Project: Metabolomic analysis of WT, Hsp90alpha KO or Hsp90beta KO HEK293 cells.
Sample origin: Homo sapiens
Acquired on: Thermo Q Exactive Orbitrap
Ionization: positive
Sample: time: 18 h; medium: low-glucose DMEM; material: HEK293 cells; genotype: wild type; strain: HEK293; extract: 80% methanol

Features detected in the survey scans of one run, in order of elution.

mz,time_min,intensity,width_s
104.107,8.10,7.2e4,11
294.129,8.10,6.8e4,8
121.087,8.10,6.5e4,16
135.055,8.10,6.0e4,114
274.059,8.10,4.9e4,13
237.476,8.10,4.9e4,8
390.160,8.10,4.5e4,8
261.069,8.10,4.1e4,16
160.097,8.12,2.4e5,17
214.038,8.12,1.9e5,16
87.386,8.12,1.5e5,11
115.080,8.12,8.5e4,12
114.114,8.12,6.0e4,11
306.080,8.12,5.9e4,12
311.074,8.12,4.1e4,7
118.095,8.12,3.6e4,18
241.079,8.14,2.6e5,17
239.087,8.14,2.6e5,15
219.097,8.14,1.8e5,20
203.139,8.14,1.4e5,15
87.385,8.14,1.4e5,15
628.250,8.14,1.3e5,7
198.087,8.14,1.0e5,21
334.160,8.14,6.6e4,12
198.061,8.14,6.0e4,6
146.092,8.14,5.2e4,11
158.100,8.14,4.0e4,12
234.597,8.14,3.7e4,5
513.186,8.17,2.3e5,9
420.104,8.17,1.9e5,9
158.092,8.17,8.9e4,16
277.047,8.17,5.5e4,12
201.061,8.17,5.4e4,16
263.061,8.17,5.1e4,13
231.758,8.17,5.0e4,7
426.109,8.17,4.8e4,9
244.089,8.17,4.7e4,13
87.381,8.17,4.5e4,10
286.033,8.17,4.0e4,20
612.271,8.17,3.8e4,6
382.145,8.19,3.1e5,9
404.127,8.19,2.3e5,9
289.077,8.19,2.0e5,10
404.140,8.19,1.6e5,9
497.209,8.19,9.9e4,7
311.058,8.19,8.2e4,10
347.094,8.19,6.5e4,13
354.169,8.19,5.0e4,16
267.095,8.19,4.5e4,9
96.064,8.19,3.3e4,33
549.148,8.21,2.1e5,10
664.211,8.21,1.2e5,7
116.058,8.21,9.2e4,15
533.170,8.21,8.0e4,9
258.991,8.21,6.6e4,26
571.129,8.21,5.4e4,9
161.601,8.21,4.5e4,10
142.086,8.21,4.4e4,90
201.123,8.21,3.3e4,31
384.161,8.21,3.2e4,12
700.172,8.23,7.4e4,9
327.104,8.23,4.3e4,14
142.050,8.23,2.7e4,30
365.062,8.23,2.7e4,10
527.165,8.25,1.4e5,7
440.101,8.25,8.0e4,11
308.108,8.25,6.3e4,12
283.059,8.25,4.6e4,14
346.068,8.25,4.1e4,20
385.101,8.25,3.8e4,21
694.154,8.25,3.6e4,9
222.107,8.25,3.3e4,20
435.127,8.25,3.0e4,10
283.069,8.25,2.9e4,20
434.084,8.27,1.6e5,11
396.125,8.27,1.3e5,11
569.131,8.27,9.6e4,10
418.106,8.27,6.3e4,11
414.118,8.27,6.1e4,11
541.144,8.27,5.6e4,7
400.140,8.27,5.4e4,10
120.055,8.27,5.1e4,81
453.129,8.27,4.0e4,10
167.089,8.27,3.0e4,19
607.090,8.27,2.6e4,10
325.038,8.29,3.2e5,19
412.102,8.29,2.1e5,11
117.068,8.29,1.9e5,11
326.102,8.29,1.0e5,15
229.154,8.29,1.0e5,14
563.128,8.29,7.8e4,11
357.060,8.29,7.0e4,11
467.108,8.29,5.1e4,7
268.148,8.29,4.5e4,21
304.150,8.29,4.2e4,11
291.076,8.29,3.9e4,17
398.087,8.29,3.1e4,7
109.076,8.29,2.7e4,83
338.065,8.31,2.9e5,11
269.044,8.31,2.5e5,16
239.106,8.31,1.9e5,20
360.047,8.31,1.7e5,14
294.093,8.31,9.3e4,17
585.108,8.31,8.5e4,10
261.088,8.31,8.5e4,23
341.082,8.31,7.1e4,11
382.109,8.31,6.6e4,11
432.086,8.31,5.3e4,10
476.062,8.31,5.0e4,15
454.080,8.31,4.4e4,10
605.091,8.31,4.2e4,11
343.080,8.31,3.5e4,10
398.140,8.31,3.2e4,10
196.181,8.31,2.9e4,17
130.050,8.33,3.4e5,20
215.040,8.33,2.0e5,20
448.063,8.33,1.5e5,9
426.081,8.33,1.5e5,10
253.067,8.33,1.4e5,15
310.070,8.33,1.0e5,19
344.070,8.33,7.1e4,10
171.076,8.33,7.1e4,36
189.987,8.33,6.2e4,16
599.088,8.33,5.7e4,10
621.069,8.33,4.7e4,9
102.131,8.33,4.6e4,21
140.107,8.33,3.2e4,20
577.107,8.33,3.1e4,9
313.045,8.33,2.8e4,12
161.092,8.33,2.6e4,16
319.020,8.35,3.8e4,12
103.087,8.37,1.6e5,169
286.159,8.37,1.4e5,23
190.107,8.37,1.0e5,17
138.066,8.37,3.5e4,31
452.094,8.39,8.7e4,12
337.031,8.39,8.7e4,11
430.113,8.39,6.9e4,7
280.139,8.39,6.3e4,22
321.054,8.39,5.8e4,11
315.050,8.39,4.1e4,6
436.117,8.39,3.6e4,9
100.039,8.39,3.3e4,17
428.114,8.39,2.9e4,6
639.080,8.39,2.7e4,7
466.074,8.41,7.6e4,7
356.076,8.41,6.6e4,11
444.092,8.41,5.9e4,7
333.060,8.41,5.3e4,9
339.065,8.41,4.7e4,10
301.070,8.41,3.2e4,10
299.072,8.41,2.9e4,5
103.124,8.41,2.8e4,17
189.123,8.43,2.1e5,12
343.048,8.43,1.2e5,11
488.056,8.43,4.2e4,7
494.073,8.43,3.7e4,9
339.077,8.43,3.6e4,6
148.060,8.43,3.1e4,14
342.097,8.43,3.0e4,11
211.105,8.47,1.0e5,12
318.131,8.47,6.3e4,26
195.123,8.47,4.5e4,84
89.115,8.47,3.7e4,33
221.113,8.47,3.2e4,10
556.218,8.47,2.7e4,11
162.123,8.49,9.8e4,13
226.012,8.49,8.0e4,17
277.002,8.49,5.7e4,15
197.053,8.49,4.4e4,19
225.029,8.49,4.4e4,31
172.097,8.49,4.1e4,22
478.113,8.49,3.6e4,5
188.128,8.49,3.4e4,21
239.139,8.49,3.4e4,22
170.081,8.49,3.1e4,20
233.063,8.49,3.1e4,15
170.117,8.49,2.7e4,79
202.144,8.49,2.7e4,15
242.163,8.49,2.6e4,6
237.196,8.49,2.6e4,19
162.102,8.52,1.6e5,9
162.125,8.52,6.0e4,17
291.026,8.52,5.9e4,19
128.953,8.52,5.5e4,11
340.113,8.52,3.8e4,20
149.060,8.52,3.3e4,25
80.948,8.52,3.2e4,12
138.102,8.52,3.0e4,20
175.071,8.52,2.9e4,16
159.076,8.52,2.7e4,20
163.110,8.54,2.5e5,15
165.113,8.54,5.4e4,86
168.065,8.54,4.2e4,70
103.125,8.54,4.1e4,7
211.144,8.54,3.8e4,13
161.130,8.54,2.8e4,6
147.044,8.56,3.0e5,5
233.051,8.56,8.8e4,20
518.105,8.56,4.8e4,17
